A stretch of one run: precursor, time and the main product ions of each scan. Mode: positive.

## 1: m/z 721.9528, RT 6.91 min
227.203	100
133.087	18
228.207	15
89.061	6
177.115	5
481.269	4
287.153	4
393.214	4
437.239	3
183.177	3
243.127	3
525.295	2
375.206	2
261.136	2
331.180	2
239.153	2
305.159	2
399.279	2

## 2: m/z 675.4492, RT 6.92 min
227.204	100
133.088	16
228.207	13
89.061	7
393.214	5
481.264	5
177.112	5
183.175	4
287.156	4
437.242	4
155.074	3
243.126	3
399.275	3
87.046	2
137.060	2
95.052	2
239.150	2
261.135	2
525.296	2
375.202	2

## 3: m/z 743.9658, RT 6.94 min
227.203	100
133.088	17
228.206	16
177.115	8
89.061	7
481.267	3
287.152	3
155.072	3
437.238	3
463.259	2
375.205	2
525.300	2
243.128	2
331.177	2
349.187	2
393.217	2

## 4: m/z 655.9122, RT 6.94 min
227.203	100
133.088	13
228.207	13
89.062	7
177.115	6
183.176	5
330.210	5
437.244	4
393.213	3
505.208	3
287.153	3
331.176	3
155.073	3
131.071	2
375.207	2
87.047	2
243.126	2

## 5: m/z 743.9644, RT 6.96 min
227.204	100
133.087	15
228.207	14
177.114	7
89.061	5
183.176	3
305.161	3
437.245	2
375.202	2
137.060	2
287.153	2
331.179	2

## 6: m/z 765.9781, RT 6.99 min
227.203	100
133.088	17
228.206	15
89.062	7
177.114	6
375.207	3
437.243	2
183.177	2
243.124	2
155.073	2
349.188	2

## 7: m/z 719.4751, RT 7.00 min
227.203	100
228.207	15
133.087	12
89.062	7
177.113	5
415.289	3
481.268	3
331.182	3
393.210	3
287.153	2
183.176	2
243.123	2

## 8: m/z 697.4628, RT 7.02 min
227.203	100
228.206	14
133.086	10
362.178	10
177.115	7
89.062	5
183.176	4
287.152	3
391.288	3
155.072	3
243.125	2
104.110	2
393.215	2
239.154	2
437.236	2

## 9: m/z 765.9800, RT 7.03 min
227.203	100
228.206	19
133.088	12
104.109	11
89.062	6
177.115	6
515.321	6
518.328	5
459.252	4
183.176	3
515.825	3
478.334	3
763.485	2
184.076	2

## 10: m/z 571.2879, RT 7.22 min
486.196	100
184.075	58
373.111	37
338.141	36
487.200	30
192.104	29
310.147	28
201.056	25
458.201	25
401.105	24
112.077	22
336.163	20
345.115	14
225.057	13
251.073	12
166.090	12
339.143	11
374.112	9
255.067	9
311.151	9
459.205	8
488.205	8
86.098	7
135.044	6
319.100	6
337.162	5
402.109	5
355.101	4

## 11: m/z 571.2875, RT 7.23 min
184.075	100
166.088	83
486.195	68
251.178	51
338.144	28
373.113	27
458.201	24
112.077	19
310.152	17
345.114	16
487.200	16
201.058	15
286.146	13
192.101	13
401.104	11
336.162	11
135.046	10
227.206	10
331.102	10
133.088	9
233.191	9
184.046	8
140.107	8
337.167	8
242.287	7
225.057	7
319.102	7
315.102	6

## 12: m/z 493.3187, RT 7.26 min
493.318	100
227.203	39
228.206	7
184.074	6
89.061	3
156.072	2
155.067	2
142.061	2
133.089	2

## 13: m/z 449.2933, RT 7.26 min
449.292	100
227.203	17
228.201	3
254.255	3

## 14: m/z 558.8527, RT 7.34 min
227.203	100
228.206	16
133.087	6
89.061	4
183.177	2
155.072	2

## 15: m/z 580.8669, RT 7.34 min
227.203	100
228.206	17
237.161	8
133.087	7
166.088	6
89.061	4
152.072	4
255.230	3
177.113	3
99.046	2
87.046	2

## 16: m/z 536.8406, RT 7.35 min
227.203	100
228.206	16
133.087	6
89.062	4
155.071	3
177.114	2
183.177	2

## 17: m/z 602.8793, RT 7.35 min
227.202	100
228.207	15
255.233	12
133.087	10
308.128	7
294.116	6
320.130	6
89.062	5
334.146	5
177.114	5
87.045	4
287.147	4
481.265	3
155.072	3
437.242	3
256.236	3
526.298	3
286.142	2
349.192	2
99.046	2
229.208	2
285.158	2
341.305	2

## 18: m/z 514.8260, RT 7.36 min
227.202	100
228.206	17
89.062	4
133.088	4
99.046	3
155.071	2

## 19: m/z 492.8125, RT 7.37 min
227.202	100
228.206	16
133.087	5
89.061	5

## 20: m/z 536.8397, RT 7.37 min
227.203	100
228.206	18
133.087	7
89.062	6
111.045	2
479.254	2
184.072	2
229.208	2
255.236	2

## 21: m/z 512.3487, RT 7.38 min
227.203	100
228.205	14
133.087	6
183.178	3
184.074	3
368.288	3
89.063	3
99.046	3
111.046	3
95.087	3
260.111	2
391.195	2
177.113	2

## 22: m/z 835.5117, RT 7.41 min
835.512	100
227.203	12
228.206	7
229.210	1
133.087	1
255.236	1
184.076	1
703.435	1
832.563	1

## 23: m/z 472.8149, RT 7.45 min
227.203	100
228.206	12
89.061	5
133.085	4
218.101	3
152.060	3
183.176	2
177.114	2
470.268	2
470.767	2

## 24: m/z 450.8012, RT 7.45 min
227.203	100
228.207	13
196.089	10
174.075	6
218.099	5
215.104	5
321.126	5
133.088	4
233.070	4
161.066	4
109.101	3
89.061	3
318.183	3
207.055	2

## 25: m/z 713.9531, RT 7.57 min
255.234	100
256.238	17
133.088	12
89.063	6
211.208	6
177.113	5
287.151	4
261.134	3
319.171	3
131.070	3
155.071	3
257.244	2
243.125	2
419.232	2
113.062	2
331.183	2
481.267	2

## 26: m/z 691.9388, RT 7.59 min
255.235	100
256.236	14
133.087	11
89.061	4
243.127	3
199.096	3
131.074	2
87.046	2
349.191	2
137.061	2
257.237	2

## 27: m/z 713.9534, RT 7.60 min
255.234	100
256.237	18
133.086	16
89.061	4
287.151	4
375.207	3
647.433	3
305.158	3
199.096	3
393.218	2
184.075	2

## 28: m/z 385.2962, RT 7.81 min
385.296	100
186.126	12
158.096	8
144.103	5
368.294	5
112.086	5
149.014	4
275.152	4

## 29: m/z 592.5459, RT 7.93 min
592.546	100
255.234	48
574.535	21
198.186	18
394.383	18
197.202	16
377.359	10
575.539	10
378.342	7
256.238	7
283.265	6
395.385	5
133.088	3
177.115	3
199.190	2
180.175	2
89.060	2
576.545	2
396.354	2
181.159	2
163.151	1
435.226	1
481.264	1
379.345	1
376.376	1
525.302	1
437.235	1
99.045	1

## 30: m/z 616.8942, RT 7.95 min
540.009	100
255.235	98
283.265	43
477.991	41
558.023	32
393.973	27
614.529	25
455.993	22
256.238	19
475.996	18
133.086	18
413.983	14
415.975	12
331.960	10
87.046	7
284.272	7
525.285	6
89.057	6
395.966	6
257.246	5
287.946	5
289.941	4
137.062	4

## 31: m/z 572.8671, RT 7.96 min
255.233	100
256.237	18
133.087	5
177.114	4
283.264	4
89.061	3
111.043	2

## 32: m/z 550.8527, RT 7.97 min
255.234	100
256.237	15
133.087	4
89.061	3
435.227	2

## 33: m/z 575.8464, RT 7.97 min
575.846	100
255.234	93
256.237	21
283.267	10
572.828	5
133.087	4
572.338	4
393.212	4
89.062	3
479.247	3
257.247	3
347.173	3
573.342	3
481.262	3
437.238	3
349.184	2
87.047	2
284.265	2

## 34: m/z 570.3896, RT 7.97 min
255.235	100
256.238	17
283.265	7
568.012	5
568.340	5
133.085	5
89.061	4
479.243	4
177.115	3
261.131	3
99.045	3
547.277	2
95.086	2
391.201	2
303.138	2
567.309	2
257.243	2
435.223	2

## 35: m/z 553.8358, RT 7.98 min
553.834	100
255.233	79
256.238	15
550.826	6
283.266	3
391.193	2
551.325	2
550.327	2
551.659	2
133.087	2
347.173	2
144.078	2
435.224	2
99.047	2
81.073	2
393.217	2

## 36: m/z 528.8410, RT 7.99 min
255.234	100
256.237	18
89.061	4
391.199	3
133.085	3
257.241	2
99.046	2
111.046	2
211.207	2

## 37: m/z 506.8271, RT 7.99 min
255.234	100
256.237	18
133.086	4
391.200	2
177.113	2
347.170	2

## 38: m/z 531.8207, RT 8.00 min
531.820	100
255.233	92
256.238	19
89.060	6
283.264	5
528.815	4
133.088	4
257.238	3
435.223	3
87.044	3
349.186	3
391.179	2
199.097	2
479.242	2
529.309	2
529.818	2
95.088	2
303.141	2
392.206	2

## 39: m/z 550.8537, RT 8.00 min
255.234	100
256.237	18
283.264	9
177.112	4

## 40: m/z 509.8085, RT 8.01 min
255.233	100
509.807	84
256.237	28
506.799	6
257.237	5
507.306	4
133.089	4
347.170	3
99.045	3
391.194	3
87.047	3
331.179	2
89.063	2

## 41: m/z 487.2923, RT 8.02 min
487.292	100
255.234	74
256.238	15
484.282	13
484.784	9
277.096	5
485.282	4
89.061	4
391.198	3
347.170	3
251.083	3
95.086	3
216.083	3
282.122	2
161.066	2
238.103	2
260.111	2
375.200	2
365.144	2
257.238	2
174.070	2
111.048	2
182.074	2
370.677	2
139.054	2
349.184	2
233.068	2

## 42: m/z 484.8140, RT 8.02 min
255.234	100
256.239	15
238.102	5
331.174	4
183.079	3
133.088	3
391.200	3
321.125	3
282.120	3
251.074	3
207.061	3
95.085	3
111.052	2

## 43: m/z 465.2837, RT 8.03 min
255.234	100
465.277	98
462.270	35
256.238	26
462.775	17
133.086	10
238.100	9
277.099	9
207.052	8
183.074	7
251.078	7
321.129	7
174.074	7
463.266	6
163.028	5
282.126	5
111.047	5
172.059	5

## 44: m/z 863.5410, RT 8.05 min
863.540	100
283.265	10
255.233	7
256.237	5
284.267	2
133.087	2
860.020	1
257.240	1
89.062	1
177.111	1
860.537	1
859.519	1
861.038	1

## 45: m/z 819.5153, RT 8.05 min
819.514	100
283.265	11
255.233	5
256.237	3
184.074	2
133.087	2
284.267	2
815.986	1
177.113	1
257.238	1
816.490	1
89.060	1

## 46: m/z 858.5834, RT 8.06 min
255.234	100
283.265	89
133.087	21
256.237	21
284.270	15
858.587	9
89.062	7
177.114	4
155.071	4
221.141	3
841.554	3
481.269	3
131.072	3
257.240	3
331.177	3
349.188	3
199.096	2
525.290	2
305.160	2
243.121	2
287.154	2
393.209	2

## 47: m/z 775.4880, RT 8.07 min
775.487	100
283.265	13
255.233	4
256.237	3
284.268	2
133.086	2
771.967	1
89.061	1
184.074	1
772.460	1
177.114	1
437.240	1

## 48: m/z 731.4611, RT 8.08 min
731.461	100
283.265	13
284.269	3
255.234	2
256.237	2
727.935	2
133.088	1
728.439	1
177.113	1
728.945	1
89.060	1

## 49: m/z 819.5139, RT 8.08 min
819.509	100
283.266	94
184.074	21
284.268	20
255.235	17
133.087	10
815.992	7
177.114	6
816.490	6
256.239	5
89.062	4
817.491	4
816.996	3
437.240	3
481.265	3
285.270	3
349.180	3
815.488	2
305.158	2
796.491	2
283.176	2
393.209	2
239.237	2
261.134	2

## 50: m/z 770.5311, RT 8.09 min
283.265	100
255.233	59
284.269	18
133.087	13
256.236	8
89.061	5
177.112	4
437.241	4
753.512	3
155.070	3
481.267	3
393.210	3
285.269	3
184.076	3
287.149	3
349.187	3
239.238	3
261.131	2
199.098	2

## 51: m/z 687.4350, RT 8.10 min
687.434	100
283.265	16
284.268	4
133.087	2
683.917	2
184.076	1
255.235	1
256.236	1
177.115	1
89.059	1
684.408	1
684.911	1
685.408	1
437.238	1
685.350	1
285.269	1
257.241	1

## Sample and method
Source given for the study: food metagenome
MS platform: maXis
Extract: ethanol
Method: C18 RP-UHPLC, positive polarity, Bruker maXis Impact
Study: GFOP - Food - Plate5 meat
Accession: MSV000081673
